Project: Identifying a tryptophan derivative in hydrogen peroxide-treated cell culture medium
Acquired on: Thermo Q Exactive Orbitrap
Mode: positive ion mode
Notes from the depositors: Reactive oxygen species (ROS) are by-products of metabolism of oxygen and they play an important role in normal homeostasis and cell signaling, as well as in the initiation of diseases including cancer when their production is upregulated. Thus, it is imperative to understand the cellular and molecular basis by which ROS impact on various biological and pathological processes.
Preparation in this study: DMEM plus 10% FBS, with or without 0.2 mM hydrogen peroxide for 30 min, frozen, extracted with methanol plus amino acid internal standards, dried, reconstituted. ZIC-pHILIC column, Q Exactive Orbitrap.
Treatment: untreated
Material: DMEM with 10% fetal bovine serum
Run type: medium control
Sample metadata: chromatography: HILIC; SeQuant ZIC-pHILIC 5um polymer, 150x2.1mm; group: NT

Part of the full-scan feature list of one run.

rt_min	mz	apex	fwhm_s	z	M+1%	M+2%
10.68	88.3570	6.4e4	22	-	-	-
10.68	69.8128	5.5e4	14	-	-	-
10.70	405.6337	2.8e5	8	-	-	-
10.70	259.2530	2.4e5	10	-	-	-
10.70	628.3235	1.5e5	19	-	-	-
10.70	224.2116	1.1e5	31	-	-	-
10.70	133.8435	1.1e5	19	-	-	-
10.70	136.0617	8.7e4	28	-	-	-
10.70	71.0730	7.9e4	14	-	-	-
10.70	100.5308	7.5e4	12	-	-	-
10.73	347.6025	2.4e5	6	-	-	-
10.73	256.9734	2.4e5	14	-	-	-
10.73	384.1562	2.0e5	10	-	-	-
10.73	318.1284	1.7e5	13	-	-	-
10.73	109.7137	1.5e5	8	-	-	-
10.73	221.0180	1.5e5	12	-	-	-
10.73	353.4318	1.4e5	14	-	-	-
10.73	337.0847	1.4e5	14	-	-	-
10.73	157.0788	1.1e5	10	-	-	-
10.73	137.0585	1.0e5	14	-	-	-
10.73	461.6202	8.4e4	13	-	-	-
10.76	333.5570	3.5e5	11	-	-	-
10.76	666.1085	3.0e5	11	1	28	-
10.76	161.0918	2.9e5	13	-	-	-
10.76	208.0606	2.4e5	12	-	-	-
10.76	119.9937	2.4e5	9	-	-	-
10.76	120.1369	2.2e5	11	-	-	-
10.76	123.0553	2.1e5	15	-	-	-
10.76	98.0603	2.0e5	8	-	-	-
10.76	132.1322	2.0e5	6	-	-	-
10.76	102.0738	1.9e5	10	-	-	-
10.76	399.1360	1.8e5	9	-	-	-
10.76	332.1070	1.6e5	14	-	-	-
10.76	125.0710	1.5e5	9	-	-	-
10.76	97.0764	1.5e5	13	-	-	-
10.76	415.1135	1.2e5	9	-	-	-
10.76	115.4051	1.0e5	14	-	-	-
10.76	405.2081	9.3e4	9	-	-	-
10.76	117.0675	8.6e4	9	-	-	-
10.78	121.0625	2.9e5	11	-	-	-
10.78	84.0449	2.8e5	9	-	-	-
10.78	78.0677	2.5e5	11	-	-	-
10.78	132.1602	1.8e5	12	-	-	-
10.78	131.9663	1.6e5	11	-	-	-
10.78	132.0603	1.6e5	11	-	-	-
10.78	74.0491	1.4e5	6	-	-	-
10.78	124.0726	1.4e5	9	-	-	-
10.78	100.5310	9.9e4	8	-	-	-
10.81	263.1453	3.1e5	8	-	-	-
10.81	102.0364	1.9e5	11	-	-	-
10.81	421.1307	1.7e5	11	-	-	-
10.81	198.0422	1.4e5	9	-	-	-
10.81	396.1273	1.4e5	8	-	-	-
10.81	380.1500	1.1e5	8	-	-	-
10.81	131.6566	9.3e4	9	-	-	-
10.81	131.6602	8.4e4	9	-	-	-
10.81	419.3141	6.9e4	34	-	-	-
10.83	142.0472	3.4e5	9	-	-	-
10.83	84.0578	2.1e5	6	-	-	-
10.83	343.1634	1.2e5	11	-	-	-
10.83	250.0503	1.2e5	9	-	-	-
10.83	87.0791	5.3e4	7	-	-	-
10.86	129.0659	2.2e5	12	-	-	-
10.86	118.1228	1.3e5	10	-	-	-
10.86	124.0869	1.2e5	13	-	-	-
10.86	322.1095	1.1e5	5	-	-	-
10.86	133.0605	1.0e5	9	-	-	-
10.86	146.1648	8.6e4	14	-	-	-
10.86	219.0258	7.0e4	13	-	-	-
10.86	230.0780	6.0e4	7	-	-	-
10.86	92.0592	5.8e4	9	-	-	-
10.86	228.1949	4.4e4	13	-	-	-
10.88	134.0826	2.1e5	13	-	-	-
10.88	244.0783	1.5e5	13	-	-	-
10.88	214.0983	7.2e4	27	-	-	-
10.88	600.2817	6.7e4	9	-	-	-
10.88	187.1258	5.9e4	17	-	-	-
10.88	385.0024	5.5e4	11	-	-	-
10.88	220.0808	5.3e4	16	-	-	-
10.88	210.0543	5.2e4	11	-	-	-
10.88	534.2527	4.4e4	16	-	-	-
10.88	228.2314	3.5e4	16	-	-	-
10.90	217.1289	6.7e4	9	-	-	-
10.90	194.0768	5.3e4	11	-	-	-
10.93	149.0230	2.3e5	12	-	-	-
10.93	131.0816	1.3e5	10	-	-	-
10.93	116.0707	9.1e4	33	-	-	-
10.93	94.0789	9.1e4	11	-	-	-
10.93	100.1124	7.5e4	34	-	-	-
10.93	378.1145	6.5e4	13	-	-	-
10.93	135.0156	6.1e4	6	-	-	-
10.93	195.0739	5.1e4	10	-	-	-
10.93	335.0938	4.5e4	10	-	-	-
10.93	135.0884	4.3e4	9	-	-	-
10.93	209.0513	4.1e4	6	-	-	-
10.93	166.0927	3.1e4	7	-	-	-
10.93	277.1272	2.7e4	14	-	-	-
10.96	260.0730	3.4e5	11	1	7	-
10.96	203.2223	2.9e5	23	-	-	-
10.96	93.0452	2.1e5	13	-	-	-
10.96	91.0687	2.0e5	14	-	-	-
10.96	383.1147	1.6e5	11	-	-	-
10.96	90.0715	1.6e5	10	-	-	-
10.96	300.6443	1.6e5	34	-	-	-
10.96	91.0995	1.4e5	9	-	-	-
10.96	90.1019	1.2e5	10	-	-	-
10.96	117.0760	1.2e5	13	-	-	-
10.96	165.2028	1.1e5	9	-	-	-
10.96	91.0049	1.1e5	9	-	-	-
10.96	112.0871	1.0e5	20	-	-	-
10.96	111.0555	9.6e4	11	-	-	-
10.96	307.0252	6.7e4	13	-	-	-
10.96	100.0760	5.2e4	28	-	-	-
10.96	200.0400	5.2e4	7	-	-	-
10.96	124.0408	5.0e4	17	-	-	-
10.96	194.0323	4.6e4	7	-	-	-
10.96	239.0882	4.2e4	13	-	-	-
10.96	172.1520	3.9e4	13	-	-	-
10.96	259.0725	3.8e4	6	-	-	-
10.96	363.1830	3.7e4	11	-	-	-
10.96	144.9500	3.0e4	11	-	-	-
10.96	80.9484	2.9e4	6	-	-	-
10.96	130.1338	2.6e4	7	-	-	-
10.98	238.0911	2.9e5	14	1	11	-
10.98	230.0949	2.5e5	14	1	17	-
10.98	165.1273	1.7e5	11	-	-	-
10.98	290.0837	1.2e5	9	-	-	-
10.98	88.0762	1.2e5	28	-	-	-
10.98	352.0536	8.3e4	11	-	-	-
10.98	194.0839	7.5e4	21	-	-	-
10.98	100.0559	7.4e4	11	-	-	-
10.98	251.0687	7.4e4	10	-	-	-
10.98	261.0702	7.1e4	12	-	-	-
10.98	209.0771	5.4e4	7	-	-	-
10.98	291.0807	4.8e4	7	-	-	-
10.98	159.1568	4.5e4	14	-	-	-
10.98	117.0677	4.1e4	16	-	-	-
10.98	88.1126	3.4e4	9	-	-	-
11.00	156.0419	3.6e5	16	1	12	-
11.00	95.0608	3.4e5	18	-	-	-
11.00	89.0684	1.6e5	11	-	-	-
11.00	269.0988	9.2e4	9	-	-	-
11.00	353.0506	8.3e4	9	-	-	-
11.00	387.1511	6.2e4	14	-	-	-
11.00	111.0685	6.0e4	8	-	-	-
11.00	249.0532	5.9e4	9	-	-	-
11.00	252.0658	5.7e4	13	-	-	-
11.00	117.0822	5.2e4	10	-	-	-
11.02	268.1017	2.5e5	13	-	-	-
11.02	212.1501	1.3e5	28	-	-	-
11.02	110.0922	9.7e4	14	-	-	-
11.02	118.1023	6.5e4	11	-	-	-
11.02	139.0500	6.5e4	26	-	-	-
11.02	190.1068	5.6e4	20	-	-	-
11.02	166.0939	5.0e4	8	-	-	-
11.02	135.0417	4.6e4	7	-	-	-
11.02	113.0710	3.7e4	14	-	-	-
11.02	118.0565	3.4e4	11	-	-	-
11.02	122.0845	3.2e4	11	-	-	-
11.05	234.0730	1.6e5	10	-	-	-
11.05	233.0759	1.5e5	10	-	-	-
11.05	158.0814	1.3e5	7	-	-	-
11.05	155.9697	1.3e5	14	-	-	-
11.05	164.9716	9.2e4	11	-	-	-
11.05	167.0917	8.8e4	15	-	-	-
11.05	198.0883	4.8e4	13	-	-	-
11.05	134.0446	4.4e4	11	-	-	-
11.05	304.2474	2.6e4	10	-	-	-
11.07	346.0458	1.2e5	13	-	-	-
11.07	160.0965	4.5e4	13	-	-	-
11.07	103.9555	4.4e4	8	-	-	-
11.07	386.0670	4.3e4	10	-	-	-
11.07	661.1325	4.2e4	6	-	-	-
11.07	338.3405	4.0e4	13	-	-	-
11.09	308.9874	2.6e5	15	-	-	-
11.09	638.1526	2.0e5	8	-	-	-
11.09	347.0428	1.6e5	11	-	-	-
11.09	639.1483	1.6e5	8	-	-	-
11.09	191.0673	1.3e5	8	-	-	-
11.09	190.0704	9.6e4	10	-	-	-
11.09	162.9840	9.2e4	33	-	-	-
11.09	264.0834	7.1e4	8	-	-	-
11.09	235.9122	6.5e4	22	-	-	-
11.09	387.0639	6.4e4	11	-	-	-
11.09	76.0220	5.1e4	7	-	-	-
11.09	412.0267	4.2e4	9	-	-	-
11.09	660.1344	4.0e4	7	-	-	-
11.09	347.0336	3.3e4	6	-	-	-
11.12	103.0506	2.3e5	11	-	-	-
11.12	234.0552	2.1e5	12	-	-	-
11.12	148.1380	1.9e5	9	-	-	-
11.12	162.0213	1.5e5	7	-	-	-
11.12	615.1729	1.4e5	10	-	-	-
11.12	370.0030	1.2e5	9	-	-	-
11.12	520.1743	1.1e5	12	-	-	-
11.12	637.1548	9.0e4	7	-	-	-
11.12	100.0219	8.8e4	9	-	-	-
11.12	519.1773	8.4e4	11	-	-	-
11.12	245.0582	7.7e4	15	-	-	-
11.12	112.0231	7.0e4	12	-	-	-
